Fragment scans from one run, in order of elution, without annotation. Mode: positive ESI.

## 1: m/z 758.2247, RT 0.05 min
73.0478[26%];91.0580[57%];91.9320[31%];149.0455[13%];167.0558[37%];184.0745[27%];225.0435[33%];239.0952[23%];281.0504[11%];299.0624[100%];300.0616[10%];359.0278[27%];429.0906[26%];503.1073[13%]

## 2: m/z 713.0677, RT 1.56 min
71.0379[19%];88.0642[30%];177.0438[100%];179.0408[97%];181.0381[28%];232.0426[11%];283.0511[33%];285.0476[88%];287.0440[47%];336.0540[15%];338.0511[68%];340.0480[55%];391.0533[13%];393.0520[16%]

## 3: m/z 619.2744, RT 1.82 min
59.0613[10%];321.1313[100%];322.1346[10%]

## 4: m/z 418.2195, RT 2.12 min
91.0548[3%];119.0860[100%];120.0892[71%];121.0925[19%];135.0807[4%]

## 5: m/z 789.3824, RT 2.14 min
184.0744[10%];375.1797[11%];437.1941[100%];438.1979[13%]

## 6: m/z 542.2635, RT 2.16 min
71.0500[10%];83.0499[32%];97.0056[40%];189.0315[77%];195.0420[12%];197.0580[36%];241.0627[13%];245.0940[72%];301.1567[16%];401.2093[27%];419.2199[19%];496.1952[14%];497.2068[100%];498.2102[13%]

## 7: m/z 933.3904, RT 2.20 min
189.0314[4%];437.1941[7%];438.1984[3%];487.1622[4%];517.1742[18%];518.1771[19%];519.1890[100%];520.1921[12%]

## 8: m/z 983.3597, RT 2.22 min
91.9301[3%];487.1630[100%];488.1669[21%];489.1714[5%];517.1744[26%];518.1776[25%];519.1886[71%];520.1920[10%]

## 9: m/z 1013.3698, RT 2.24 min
487.1633[38%];488.1657[7%];517.1741[100%];518.1780[29%];519.1892[32%];549.1995[74%];550.2043[13%]

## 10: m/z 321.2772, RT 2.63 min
139.0727[5%];195.1382[4%];209.1512[100%];210.1541[7%];211.0961[5%];303.1380[4%];305.1332[5%];321.2765[77%]

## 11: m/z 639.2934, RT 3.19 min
59.0613[100%];71.0464[7%];74.0973[4%];88.1128[5%];91.9291[3%];111.0424[3%];149.8558[3%];184.0744[5%];329.2173[3%];530.9781[3%];583.2574[3%]

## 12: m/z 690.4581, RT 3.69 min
57.0708[4%];59.0612[10%];91.9323[4%];203.1073[18%];259.1694[100%];260.1726[10%];673.2740[6%]

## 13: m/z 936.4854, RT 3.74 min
97.1133[4%];103.0395[100%];315.1275[67%];417.2946[4%];485.8839[5%];506.9850[5%];907.6531[6%];936.4820[43%]

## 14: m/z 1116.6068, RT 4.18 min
91.9308[11%];95.0862[4%];265.2534[3%];308.2949[5%];339.2896[73%];340.2920[8%];462.2989[22%];463.2950[4%];480.3091[100%];481.3098[10%];659.2873[3%]

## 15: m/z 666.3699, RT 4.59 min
59.0613[12%];69.0354[3%];83.0499[10%];91.9332[6%];184.0741[5%];195.0420[8%];433.1542[15%];565.2496[14%];621.3114[100%];622.3120[19%]

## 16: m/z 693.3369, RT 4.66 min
59.0613[100%];91.9316[6%];184.0730[5%];189.0311[5%];487.1617[6%];693.3294[47%]

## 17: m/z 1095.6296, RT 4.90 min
91.9301[5%];104.1075[6%];184.0735[10%];427.3039[100%];428.3078[10%];691.3152[36%];692.3174[11%]

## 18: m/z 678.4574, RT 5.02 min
59.0614[29%];91.9303[6%];102.1285[4%];133.0652[44%];177.0912[100%];184.0738[12%];678.4615[20%]

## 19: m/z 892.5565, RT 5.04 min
73.0293[4%];91.9318[21%];104.1077[5%];163.0392[52%];184.0737[8%];203.1069[19%];219.1019[100%];219.1748[4%];220.1051[4%];259.1696[84%];260.1732[8%];543.3021[3%];892.5536[4%]

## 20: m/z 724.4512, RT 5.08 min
59.0612[11%];88.1128[100%];91.9307[5%];724.4485[13%]

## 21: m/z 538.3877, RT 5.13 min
59.0613[26%];60.0816[6%];71.0862[7%];73.0293[10%];86.0971[36%];88.1126[9%];89.0604[11%];91.9289[7%];104.1076[38%];139.0160[27%];184.0733[11%];198.0894[100%];341.3049[8%];538.3849[63%]

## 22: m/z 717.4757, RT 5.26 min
184.0741[15%];255.0914[15%];313.2052[12%];319.1945[35%];337.2052[77%];351.2208[100%];355.2158[61%];369.2320[97%];407.1447[14%];667.4875[15%];675.2667[31%];676.2691[42%];681.4984[85%];682.5052[22%]

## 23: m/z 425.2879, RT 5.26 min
88.1128[57%];89.1161[5%];96.9927[5%];237.1491[5%];252.1347[5%];266.1519[4%];388.3196[4%];425.2878[100%]

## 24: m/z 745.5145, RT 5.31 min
59.0613[18%];149.0121[4%];295.1945[21%];313.2054[100%];314.2094[11%];331.2161[48%];332.2194[6%];369.2318[10%];387.2423[9%];415.2370[48%];416.2408[6%];607.4634[5%];699.5062[7%]

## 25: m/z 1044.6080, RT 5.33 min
81.0193[55%];86.0971[14%];94.0270[25%];184.0738[57%];221.1753[49%];236.1622[26%];250.1780[100%];266.1727[39%];362.3031[18%];406.2937[14%];408.3092[45%];659.2882[46%];713.5107[27%];714.5173[15%]

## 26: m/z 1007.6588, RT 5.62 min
86.0973[24%];91.9332[8%];124.9999[13%];184.0737[100%];185.0770[4%]

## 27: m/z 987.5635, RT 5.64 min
71.0739[1%];86.0973[8%];91.9297[5%];106.0818[1%];109.8422[1%];125.0005[2%];181.8780[1%];184.0739[21%];303.2211[1%];453.8599[1%];790.9487[1%];954.5988[1%];987.5627[100%]

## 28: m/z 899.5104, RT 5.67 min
86.0971[17%];88.1128[4%];91.9279[9%];91.9340[12%];125.0002[13%];184.0738[100%];807.6058[3%];848.5519[3%];899.5110[94%]

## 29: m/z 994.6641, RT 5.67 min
86.0972[14%];91.9278[15%];91.9342[10%];125.0003[5%];132.9054[55%];173.1628[3%];184.0737[56%];203.1068[22%];259.1695[100%];260.1720[14%];403.2144[4%];636.3261[4%];665.4720[4%];994.6723[44%]

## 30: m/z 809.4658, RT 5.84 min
59.0613[100%];80.8855[5%];88.1128[4%];91.9290[26%];157.8885[4%];184.0740[27%];500.4395[5%];541.8029[5%];809.4592[8%]

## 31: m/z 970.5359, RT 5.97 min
86.0971[24%];125.0004[13%];184.0736[100%];185.0772[6%];970.5315[20%]

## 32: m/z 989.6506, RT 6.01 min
78.0991[4%];79.8705[4%];86.0972[20%];91.9271[4%];91.9321[26%];124.9998[16%];180.8104[5%];184.0735[100%];221.9923[4%];250.2590[4%];596.3144[6%];652.0560[5%];699.5053[7%];712.4833[5%]

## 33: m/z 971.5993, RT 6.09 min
86.0971[24%];125.0004[11%];184.0737[100%];185.0771[7%];219.1754[3%];857.4359[3%];858.4496[7%];869.5153[8%];897.5119[39%];898.5129[14%]

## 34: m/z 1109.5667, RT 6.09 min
86.0972[15%];91.9319[20%];119.0856[6%];125.0004[6%];147.9918[4%];184.0741[51%];327.1516[4%];431.2985[4%];926.6379[5%];1109.5642[100%]

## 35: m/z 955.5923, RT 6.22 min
86.0972[17%];91.9327[6%];125.0002[11%];184.0738[100%];185.0783[4%];219.1748[7%];955.5960[40%]

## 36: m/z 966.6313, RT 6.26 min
184.0739[9%];203.1069[18%];219.1025[4%];219.1745[8%];259.1696[100%];260.1734[11%]

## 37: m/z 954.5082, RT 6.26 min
86.0972[23%];91.9290[9%];91.9347[3%];125.0006[15%];184.0738[100%];185.0780[4%];881.5444[3%];954.5128[17%]

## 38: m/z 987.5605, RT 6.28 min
83.0628[3%];86.0972[25%];91.9286[4%];125.0004[8%];147.1493[3%];184.0736[74%];460.8419[4%];612.2548[5%];954.5546[23%];955.5610[8%];987.5663[100%]

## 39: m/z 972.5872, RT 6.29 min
86.0970[21%];91.9276[5%];91.9338[10%];125.0002[16%];184.0738[100%];185.0771[8%];219.1748[8%];938.5859[6%];939.5847[9%];972.5835[32%]

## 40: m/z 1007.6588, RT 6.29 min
86.0972[23%];91.9281[11%];91.9331[14%];130.1066[5%];184.0738[100%];697.9565[7%];814.6248[8%];820.6846[7%]

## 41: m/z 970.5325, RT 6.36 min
86.0972[18%];91.9321[4%];125.0002[11%];184.0738[100%];185.0774[6%];970.5326[19%]

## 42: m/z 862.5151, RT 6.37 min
60.0818[4%];86.0972[16%];125.0003[10%];184.0738[100%];862.5130[12%]

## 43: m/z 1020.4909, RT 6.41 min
86.0973[22%];91.9333[8%];125.0004[17%];184.0738[100%];185.0773[3%]

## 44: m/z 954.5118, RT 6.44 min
86.0972[18%];91.9286[6%];125.0003[10%];184.0739[100%];954.5112[12%]

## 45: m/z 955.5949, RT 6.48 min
86.0972[10%];91.9295[6%];125.0004[6%];184.0737[55%];185.0780[3%];219.1749[9%];301.1780[6%];369.2044[7%];443.2439[2%];677.4075[9%];703.4224[3%];955.5931[100%]

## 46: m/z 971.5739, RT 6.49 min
86.0972[22%];91.9310[5%];107.9542[4%];125.0003[12%];184.0738[91%];185.0782[6%];897.5181[8%];938.5933[4%];971.5663[100%]

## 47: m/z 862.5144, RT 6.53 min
60.0817[4%];86.0972[16%];91.9324[4%];125.0004[11%];184.0738[100%];185.0775[3%];862.5161[11%]

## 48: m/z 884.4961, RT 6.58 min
71.0737[8%];86.0972[64%];91.9327[15%];125.0000[11%];146.9820[32%];184.0737[100%];611.4663[14%];629.4771[93%];630.4807[20%];665.4488[8%];753.4645[8%];825.4165[12%];848.5191[10%];884.4937[59%]

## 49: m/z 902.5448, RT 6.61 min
86.0973[19%];125.0003[11%];184.0738[100%];185.0776[4%];902.5482[9%]

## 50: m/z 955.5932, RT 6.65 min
86.0972[15%];125.0002[8%];184.0737[67%];185.0769[3%];219.1746[10%];259.1697[2%];301.1770[5%];369.2032[8%];443.2393[3%];473.2527[2%];677.4006[5%];703.4175[3%];955.5941[100%]

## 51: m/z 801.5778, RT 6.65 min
149.0125[3%];323.2253[31%];341.2368[100%];342.2397[11%];359.2473[28%];360.2516[4%];397.2631[6%];415.2741[9%];443.2684[40%];444.2721[6%];663.5241[5%];681.5316[3%];755.5717[5%]

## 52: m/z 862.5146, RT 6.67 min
60.0817[3%];86.0972[18%];125.0003[10%];184.0737[100%];862.5154[11%]

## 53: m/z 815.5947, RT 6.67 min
184.0740[4%];323.2256[25%];324.2302[3%];341.2369[100%];342.2400[12%];359.2474[29%];397.2636[6%];415.2733[6%];457.2846[51%];458.2883[8%];631.4911[4%];632.4951[4%];755.5833[4%]

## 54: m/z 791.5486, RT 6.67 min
86.0973[4%];184.0737[21%];323.2259[27%];341.2369[100%];342.2403[10%];359.2474[28%];397.2630[9%];415.2740[13%];433.2393[8%];663.5234[6%];681.5353[7%];755.5711[9%];756.5696[4%];791.5491[3%]

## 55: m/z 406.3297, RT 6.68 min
99.0635[12%];360.3240[7%];365.3245[100%];366.3281[17%];406.3297[26%]

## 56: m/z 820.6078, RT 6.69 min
86.0972[20%];125.0004[11%];184.0738[100%];323.2264[5%];341.2370[26%];342.2399[20%];343.2422[5%];345.2302[9%];359.2469[8%];360.2508[7%];460.2588[12%];461.2642[19%];462.2690[5%];802.5968[7%]

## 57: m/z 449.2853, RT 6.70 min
59.0613[12%];71.0866[4%];85.1018[3%];90.9774[72%];91.9331[3%];149.0235[17%];150.0269[9%];381.2982[100%];382.3014[17%];403.2813[4%]

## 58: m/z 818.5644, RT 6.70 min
131.0021[5%];149.0125[5%];193.9981[4%];323.2256[26%];341.2369[100%];342.2402[18%];343.2426[5%];359.2474[32%];360.2508[6%];397.2633[7%];458.2879[7%];459.2906[5%];460.2586[58%];461.2639[8%]

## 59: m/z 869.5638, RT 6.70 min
86.0971[4%];184.0738[11%];323.2255[25%];324.2280[3%];341.2368[100%];342.2401[11%];359.2472[29%];360.2510[4%];397.2630[24%];415.2749[5%];511.2564[57%];512.2598[8%]

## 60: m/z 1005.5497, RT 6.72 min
86.0972[8%];91.9307[5%];125.0002[6%];184.0738[27%];259.1694[4%];341.2364[5%];527.2607[3%];969.5707[100%];970.5756[39%]

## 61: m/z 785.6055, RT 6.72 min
133.0349[14%];161.0298[100%];162.0313[7%];184.0739[23%];228.9442[11%];343.2687[9%];361.2806[30%];399.2962[51%];400.2976[9%];427.2898[37%];427.7644[9%];428.2961[9%];665.5615[15%];739.5936[13%]

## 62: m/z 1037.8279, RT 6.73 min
86.0972[6%];184.0738[22%];321.2102[28%];323.2258[25%];339.2212[55%];340.2249[6%];341.2368[100%];342.2408[11%];357.2315[6%];359.2475[32%];397.2641[5%];679.5195[99%];680.5227[24%];755.5754[5%]

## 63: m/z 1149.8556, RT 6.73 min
184.0736[7%];323.2253[21%];341.2368[100%];342.2398[9%];359.2471[34%];397.2631[15%];415.2739[16%];433.2409[5%];663.5244[6%];681.5344[9%];755.5724[24%];756.5739[7%];791.5491[36%];792.5508[11%]

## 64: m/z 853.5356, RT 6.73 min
86.0972[8%];131.0017[8%];149.0126[9%];184.0736[21%];228.9686[26%];246.9795[31%];323.2254[10%];341.2365[39%];359.2460[10%];361.2793[5%];399.2961[6%];495.2310[100%];496.2354[13%];853.5310[5%]

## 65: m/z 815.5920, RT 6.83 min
86.0972[5%];91.9307[5%];149.0127[3%];184.0738[15%];323.2254[24%];341.2367[100%];342.2400[11%];359.2474[28%];397.2616[6%];415.2737[7%];457.2843[56%];458.2865[7%];631.4879[4%];663.5229[3%]

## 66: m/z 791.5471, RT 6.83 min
86.0972[16%];91.9314[8%];111.0923[5%];125.0003[9%];170.1291[6%];184.0737[100%];323.2246[21%];341.2370[66%];342.2396[7%];359.2474[24%];415.2735[11%];433.2396[6%];755.5643[5%];774.5681[9%]

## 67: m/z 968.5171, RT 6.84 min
86.0972[22%];125.0002[13%];184.0737[100%];185.0775[6%];259.1702[6%];260.1721[3%];932.5380[3%];968.5208[13%]

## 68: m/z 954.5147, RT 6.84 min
86.0972[21%];125.0003[11%];184.0737[100%];185.0771[4%];954.5168[15%]

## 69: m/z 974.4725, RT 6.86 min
86.0972[21%];91.9315[6%];125.0003[13%];184.0737[100%];185.0774[7%];683.4800[3%];974.4822[22%]

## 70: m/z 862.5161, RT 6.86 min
86.0972[21%];125.0004[10%];184.0737[100%];643.4895[12%];803.4587[5%];862.5217[21%]

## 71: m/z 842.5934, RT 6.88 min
59.0612[5%];67.0549[4%];71.0738[4%];86.0972[49%];91.9292[7%];91.9342[3%];125.0005[11%];146.9820[12%];184.0738[100%];185.0775[10%];659.5244[84%];660.5283[25%];783.5177[19%];842.5930[61%]

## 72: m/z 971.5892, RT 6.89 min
86.0972[22%];91.9311[10%];125.0001[14%];184.0737[100%];896.5272[4%];897.5163[13%];898.5132[5%];938.5780[6%];971.5851[21%]

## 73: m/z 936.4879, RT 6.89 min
86.0972[29%];91.9295[3%];125.0004[11%];184.0738[100%];185.0769[6%];936.4940[19%]

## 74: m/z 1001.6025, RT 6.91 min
86.0974[20%];91.9324[4%];125.0000[15%];184.0739[90%];185.0770[7%];198.0886[4%];643.2933[100%];644.2988[22%]

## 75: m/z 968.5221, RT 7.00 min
86.0972[20%];125.0001[13%];184.0738[100%];185.0778[4%];968.5211[11%]

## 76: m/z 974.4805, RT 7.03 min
86.0972[21%];91.9294[10%];125.0001[12%];184.0738[100%];974.4832[17%]

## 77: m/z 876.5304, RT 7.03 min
86.0972[21%];91.9277[6%];91.9340[9%];125.0004[10%];184.0737[100%];876.5280[13%]

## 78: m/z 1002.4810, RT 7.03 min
86.0972[29%];91.9288[9%];91.9347[4%];125.0004[13%];184.0737[100%];198.0895[4%];1002.4710[24%]

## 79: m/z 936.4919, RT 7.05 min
86.0972[27%];125.0003[13%];184.0738[100%];185.0773[5%];936.4939[23%]

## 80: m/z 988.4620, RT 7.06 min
86.0973[26%];125.0002[18%];184.0738[100%];185.0769[7%];988.4539[19%]

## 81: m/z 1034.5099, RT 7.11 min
86.0972[24%];125.0003[17%];184.0738[100%];185.0778[3%];1034.5074[20%]

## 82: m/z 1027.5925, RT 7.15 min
86.0972[21%];91.9275[11%];91.9339[14%];104.1072[3%];125.0003[14%];184.0737[100%];185.0771[3%];325.7472[3%];1027.5996[71%]

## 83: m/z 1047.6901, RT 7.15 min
86.0972[23%];91.9304[15%];125.0001[18%];173.9060[3%];184.0737[100%];185.0776[3%];561.6334[3%]

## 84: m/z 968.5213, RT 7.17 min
86.0972[21%];125.0004[11%];184.0738[100%];185.0770[4%];968.5228[12%]

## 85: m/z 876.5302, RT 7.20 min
86.0972[20%];125.0003[10%];184.0737[100%];876.5276[13%]

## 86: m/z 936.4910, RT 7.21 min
86.0972[28%];125.0003[14%];184.0737[100%];936.4913[19%]

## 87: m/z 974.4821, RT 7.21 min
86.0971[23%];125.0001[12%];184.0737[100%];185.0770[6%];974.4836[16%]

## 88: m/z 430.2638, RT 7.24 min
59.0612[10%];85.0655[6%];90.9773[4%];91.9309[9%];165.0915[4%];358.3085[100%];359.3131[20%];394.2860[10%];430.2623[39%]

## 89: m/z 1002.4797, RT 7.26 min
86.0973[29%];91.9322[4%];125.0003[10%];184.0738[100%];185.0770[7%];198.0897[9%];1002.4771[24%]

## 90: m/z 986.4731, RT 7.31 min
86.0971[23%];91.9331[3%];125.0005[11%];184.0738[100%]

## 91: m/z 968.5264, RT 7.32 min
86.0972[26%];125.0003[14%];184.0738[100%];185.0771[6%];932.5305[3%];968.5292[14%]

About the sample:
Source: Homo sapiens
Acquired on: Q-Exactive
Study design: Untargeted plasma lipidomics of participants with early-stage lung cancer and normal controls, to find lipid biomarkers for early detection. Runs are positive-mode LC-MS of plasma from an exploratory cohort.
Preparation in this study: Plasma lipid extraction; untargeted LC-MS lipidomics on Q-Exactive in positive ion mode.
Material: plasma
Clinical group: early-stage lung cancer
Method: positive mode LC-MS, Q-Exactive
Project: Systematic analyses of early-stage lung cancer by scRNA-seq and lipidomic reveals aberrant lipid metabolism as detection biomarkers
